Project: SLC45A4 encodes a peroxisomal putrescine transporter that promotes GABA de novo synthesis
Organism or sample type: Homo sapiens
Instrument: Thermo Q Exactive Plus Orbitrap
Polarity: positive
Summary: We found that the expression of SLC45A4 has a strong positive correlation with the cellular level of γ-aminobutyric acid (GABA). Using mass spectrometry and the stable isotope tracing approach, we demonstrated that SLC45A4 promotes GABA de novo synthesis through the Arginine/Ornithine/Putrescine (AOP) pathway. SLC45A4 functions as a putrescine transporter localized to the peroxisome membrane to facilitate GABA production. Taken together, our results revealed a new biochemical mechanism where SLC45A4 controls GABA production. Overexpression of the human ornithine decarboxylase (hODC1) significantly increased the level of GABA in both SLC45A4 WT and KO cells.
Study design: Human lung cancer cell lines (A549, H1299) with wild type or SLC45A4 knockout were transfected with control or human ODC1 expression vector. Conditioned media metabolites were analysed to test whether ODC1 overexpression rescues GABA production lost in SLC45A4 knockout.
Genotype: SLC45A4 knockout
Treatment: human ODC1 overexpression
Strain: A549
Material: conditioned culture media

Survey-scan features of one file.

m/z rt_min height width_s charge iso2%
584.357 1.36 3.5e5 6 2 -
562.344 1.36 3.5e5 6 2 -
540.330 1.36 2.8e5 6 1 -
518.317 1.36 2.5e5 6 2 -
206.078 1.38 2.5e5 20 - -
165.051 1.39 2.5e6 19 - -
222.055 1.40 7.1e5 21 1 -
203.223 1.41 6.9e5 14 - -
140.002 1.42 1.4e6 19 - -
167.049 1.42 3.3e5 19 - -
166.052 1.42 2.8e5 19 - -
241.050 1.43 1.0e6 18 - -
184.046 1.43 2.9e5 16 - -
180.978 1.43 2.6e5 17 - -
146.165 1.45 1.2e6 17 - -
222.005 1.45 6.6e5 19 - -
217.105 1.45 4.7e5 23 - -
182.032 1.45 4.6e5 20 - -
225.072 1.45 3.2e5 17 - -
152.203 1.45 3.1e5 16 - -
194.118 1.45 3.1e5 21 - -
199.039 1.45 2.7e5 20 - -
176.139 1.46 5.1e5 18 1 -
176.997 1.46 2.8e5 20 - -
104.993 1.47 7.1e5 28 - -
175.001 1.47 6.8e5 20 - -
119.090 1.47 3.0e5 22 - -
200.023 1.48 1.3e6 18 1 -
173.079 1.49 5.1e5 29 1 -
214.988 1.55 4.2e5 19 - -
571.932 1.67 1.6e7 2 1 5
554.906 1.67 1.6e7 2 1 4
537.879 1.67 4.3e6 2 1 5
569.937 1.67 3.1e6 2 1 -
552.911 1.67 3.1e6 2 1 -
578.906 1.67 2.7e6 2 1 5
614.939 1.67 1.1e6 2 1 -
597.913 1.67 9.5e5 2 1 -
535.883 1.67 8.4e5 2 1 -
588.959 1.67 8.0e5 2 1 5
595.934 1.67 6.1e5 2 1 -
619.882 1.67 5.4e5 2 1 -
576.910 1.67 4.9e5 2 1 -
554.906 1.85 6.0e6 1 1 5
571.932 1.85 3.9e6 1 1 4
537.879 1.85 1.8e6 1 1 -
578.906 1.85 1.5e6 1 1 -
552.911 1.85 1.1e6 1 1 -
569.937 1.85 7.2e5 1 - -
597.912 1.85 4.1e5 1 - -
614.939 1.85 3.5e5 2 - -
535.883 1.85 3.0e5 2 - -
576.910 1.85 2.8e5 2 - -
554.906 1.89 3.9e6 1 1 -
571.932 1.89 2.3e6 1 1 -
537.879 1.89 1.2e6 1 1 -
578.906 1.89 1.0e6 1 1 -
552.910 1.89 7.1e5 2 - -
569.937 1.89 4.4e5 2 - -
597.912 1.89 2.9e5 1 - -
215.125 1.93 2.7e5 89 - -
114.092 1.94 7.5e5 11 1 -
193.144 1.94 6.3e5 14 1 6
242.079 1.94 5.0e5 17 1 -
277.128 1.94 4.8e5 91 - -
208.170 1.94 4.5e5 21 1 52
251.185 1.94 4.3e5 52 - -
244.094 1.94 4.0e5 20 - -
225.052 1.94 3.9e5 17 1 -
227.068 1.94 3.2e5 17 - -
554.906 1.95 2.5e6 2 1 -
361.222 1.95 2.1e6 97 1 3
571.932 1.95 1.3e6 2 1 -
383.204 1.95 9.9e5 33 1 -
537.879 1.95 8.0e5 2 - -
578.906 1.95 7.1e5 2 - -
379.252 1.95 6.4e5 61 - -
552.910 1.95 4.7e5 1 - -
117.103 1.95 3.3e5 13 - -
569.937 1.95 2.7e5 1 - -
219.134 1.96 2.6e5 6 - -
204.052 1.96 2.4e5 7 - -
263.160 1.97 3.3e5 5 - -
203.068 1.98 4.4e5 4 - -
169.134 1.99 2.3e6 5 1 -
310.201 1.99 6.4e5 5 1 -
244.264 1.99 3.0e5 4 1 -
307.186 1.99 2.5e5 4 - -
123.056 1.99 1.1e6 4 1 -
130.159 1.99 9.0e5 4 1 -
298.097 1.99 8.9e5 4 1 -
432.280 1.99 7.0e5 5 1 -
476.307 1.99 5.9e5 5 1 -
496.340 1.99 4.8e5 4 1 -
564.359 1.99 4.4e5 4 1 -
205.147 1.99 3.2e5 4 - -
608.385 1.99 3.2e5 4 1 -
524.371 1.99 3.1e5 4 1 -
560.328 1.99 2.8e5 5 1 -
516.302 1.99 2.5e5 5 1 -
283.175 2.00 2.9e5 5 - -
202.084 2.00 2.9e5 9 - -
309.127 2.00 8.5e6 5 1 4
300.202 2.00 1.3e6 5 1 -
239.149 2.00 1.3e6 5 1 -
256.175 2.00 1.2e6 5 1 -
344.228 2.00 1.1e6 5 1 -
388.254 2.00 8.3e5 4 1 -
520.333 2.00 5.7e5 4 1 -
212.149 2.00 5.6e5 11 1 -
367.180 2.00 4.5e5 3 1 -
604.354 2.00 2.9e5 4 1 -
195.123 2.01 3.3e6 20 1 -
331.109 2.01 6.8e5 4 1 -
217.105 2.01 5.2e5 10 - -
202.180 2.04 6.9e5 6 1 -
173.079 2.06 5.7e5 67 - -
200.023 2.11 2.7e5 70 - -
554.906 2.17 6.7e6 2 1 5
571.932 2.17 5.2e6 2 1 5
537.878 2.17 2.0e6 2 1 5
578.906 2.17 1.4e6 2 1 5
552.910 2.17 1.3e6 2 1 -
569.937 2.17 9.8e5 2 1 -
597.912 2.17 5.4e5 2 - -
614.939 2.17 5.3e5 2 - -
535.883 2.17 3.6e5 1 1 -
554.906 2.24 5.2e6 3 1 4
571.932 2.24 4.1e6 3 1 5
537.878 2.24 1.5e6 3 1 4
578.906 2.24 1.1e6 3 1 5
552.910 2.24 1.0e6 3 1 -
569.937 2.24 7.7e5 2 1 -
597.912 2.24 4.0e5 3 - -
614.939 2.24 3.7e5 3 1 -
535.883 2.24 2.7e5 3 1 -
584.357 2.26 2.5e5 12 - -
554.906 2.30 5.4e6 2 1 5
571.932 2.30 4.2e6 2 - -
537.878 2.30 1.5e6 2 - -
578.906 2.30 1.1e6 2 1 -
552.911 2.30 1.0e6 2 - -
569.937 2.30 8.0e5 2 1 -
597.912 2.30 4.0e5 2 - -
614.939 2.30 3.9e5 2 - -
170.081 2.33 5.1e6 9 1 1
152.071 2.33 2.9e5 10 - -
554.906 2.37 7.4e6 2 1 5
571.932 2.37 5.7e6 2 1 -
537.879 2.37 2.1e6 2 1 5
578.906 2.37 1.6e6 2 1 -
552.910 2.37 1.3e6 2 - -
597.912 2.37 5.1e5 2 1 -
614.939 2.37 4.6e5 2 - -
576.910 2.41 3.0e5 2 - -
537.879 2.44 2.0e6 5 1 -
569.937 2.44 1.0e6 3 - -
535.883 2.44 3.8e5 5 - -
579.908 2.44 3.4e5 3 - -
556.910 2.44 3.2e5 5 - -
573.936 2.44 2.6e5 3 - -
168.066 2.51 5.3e5 9 - -
136.062 2.54 1.2e6 9 - -
174.055 2.63 2.8e5 10 - -
554.906 2.66 7.7e6 1 1 4
571.932 2.66 5.8e6 1 1 -
537.878 2.66 2.1e6 1 1 5
578.906 2.66 1.7e6 1 1 -
552.910 2.66 1.5e6 1 1 -
569.937 2.66 1.0e6 1 1 -
597.912 2.66 5.9e5 1 1 -
614.939 2.66 5.1e5 1 1 -
535.883 2.66 4.3e5 1 - -
576.910 2.66 3.0e5 1 - -
595.934 2.66 2.6e5 2 1 -
554.906 2.77 8.3e6 1 1 4
571.932 2.77 6.3e6 1 1 5
537.878 2.77 2.3e6 1 - -
578.906 2.77 1.7e6 1 1 5
552.910 2.77 1.6e6 1 1 -
569.937 2.77 1.2e6 1 1 -
614.938 2.77 5.8e5 1 - -
597.912 2.77 5.5e5 1 - -
535.883 2.77 4.2e5 1 - -
576.910 2.77 3.5e5 1 - -
214.988 2.77 2.5e5 5 - -
588.959 2.77 2.5e5 1 - -
595.934 2.77 2.4e5 1 1 -
137.046 2.78 4.7e5 8 1 -
114.067 2.82 3.0e5 8 - -
554.906 2.87 8.3e6 1 1 5
571.932 2.87 6.4e6 1 1 5
537.879 2.87 2.3e6 1 1 5
578.906 2.87 1.8e6 1 1 -
552.911 2.87 1.5e6 1 1 -
569.937 2.87 1.1e6 1 1 -
597.912 2.87 6.4e5 1 1 -
614.939 2.87 6.1e5 1 - -
535.883 2.87 4.2e5 1 1 -
576.910 2.87 3.5e5 1 1 -
